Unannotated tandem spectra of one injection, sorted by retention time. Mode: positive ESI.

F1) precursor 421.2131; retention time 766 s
large (over 30%): 95.084 107.086 109.101 121.101 133.101 147.115 253.194 287.197 299.200 317.210 335.221. medium (10 to 30%): 69.068 81.069 93.068 105.069 119.082 123.113 131.087 135.116 139.112 145.104 151.109 159.117 161.133 171.113 173.132 185.130 187.147 191.104 197.132 211.154 229.121 243.140 271.208 300.200 318.212.

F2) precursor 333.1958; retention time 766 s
large (over 30%): 97.063 177.090 219.135 245.116 246.117. medium (10 to 30%): 69.070 115.071 123.082 125.098 137.057 151.073 157.094 159.082 171.081 189.091 191.107 213.129 214.128 217.119 228.102 229.126 231.136 233.112 243.134 331.195. small (up to 10%): 59.054 98.066 121.064 131.082 161.057 173.096 197.134 201.159 244.152 247.127 257.144.

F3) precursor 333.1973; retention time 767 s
large (over 30%): 97.065 151.075 159.079 177.090 191.107 213.128 219.135 231.139 245.116 246.119. medium (10 to 30%): 69.068 71.048 115.073 125.095 127.107 137.059 149.094 161.097 163.076 171.079 173.096 175.074 178.109 189.091 199.111 201.094 205.119 214.128 215.107 217.123 220.136 225.124 229.124 232.139 243.135 331.183.

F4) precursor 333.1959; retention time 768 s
large (over 30%): 97.065 151.071 177.088 189.092 191.108 213.126 219.139 229.118 231.139 245.115 246.120. medium (10 to 30%): 69.033 69.070 71.050 81.068 107.083 109.102 115.075 125.094 159.080 171.083 178.094 185.132 199.106 201.091 201.124 217.119 218.128 227.104 243.137 331.195. small (up to 10%): 97.102 127.109 137.057 163.072 214.130.

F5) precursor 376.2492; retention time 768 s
large (over 30%): 107.086 133.103 209.135 273.215 292.203 293.184 302.183. medium (10 to 30%): 79.053 81.068 95.084 105.025 109.099 119.083 121.110 123.112 131.099 135.117 143.081 145.099 159.116 171.076 171.111 178.165 199.149 210.142 227.166 294.180 302.263 303.180 358.236.

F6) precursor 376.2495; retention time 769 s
large (over 30%): 109.097 209.123 292.199 293.197 302.183. medium (10 to 30%): 79.053 81.067 95.090 107.091 117.069 119.084 121.100 125.071 135.110 147.134 159.113 173.127 191.136 213.161 218.133 231.163 255.217 275.171 294.193 303.195 358.237. small (up to 10%): 93.065 126.076 133.101 143.098 150.161 208.152 210.135 210.210 256.256 273.247.

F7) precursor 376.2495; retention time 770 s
large (over 30%): 209.128 292.200 293.186 302.187. medium (10 to 30%): 107.085 123.113 210.129 273.225 294.196 303.186 358.248. small (up to 10%): 57.070 69.070 83.083 95.086 109.067 109.099 123.084 135.116 136.094 147.117 149.133 161.131 171.116 175.123 175.148 189.164 191.107 191.150 213.150 218.131 219.122 275.178 292.119 304.179 359.250.

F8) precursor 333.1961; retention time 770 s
large (over 30%): 95.085 97.065 107.085 109.101 177.090 191.103 213.126 219.135 231.135 245.115. medium (10 to 30%): 69.069 79.055 81.070 93.070 97.097 121.104 125.095 131.085 133.101 137.056 151.076 159.079 159.111 163.110 171.113 175.071 185.124 189.090 199.109 214.130 217.121 229.122 232.141 233.116 243.168 246.121.

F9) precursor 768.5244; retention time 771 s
large (over 30%): 376.258 393.282. medium (10 to 30%): 377.270 394.281. small (up to 10%): 378.265 394.379 395.278.

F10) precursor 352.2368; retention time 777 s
large (over 30%): 229.122 299.198. medium (10 to 30%): 191.107 230.125 243.133 300.201 317.206. small (up to 10%): 173.096 175.072 192.108 215.107 216.110 217.120 231.129 242.121 281.184 318.213.

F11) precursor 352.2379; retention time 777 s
large (over 30%): 229.122 299.198. medium (10 to 30%): 191.106 230.125 300.206 317.211. small (up to 10%): 173.094 192.114 213.131 215.108 217.123 243.138 318.212.

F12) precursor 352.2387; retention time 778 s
large (over 30%): 229.121 299.199. medium (10 to 30%): 230.124 300.200 317.212. small (up to 10%): 83.082 173.095 174.098 191.110 192.107 211.104 216.110 217.119 231.126 243.135 257.154 318.212.

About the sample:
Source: Eremophila platycalyx
Acquired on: micrOTOF-Q II
This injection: phylogenetic clade: h11; setting: eremean; material: leaf extract
Title: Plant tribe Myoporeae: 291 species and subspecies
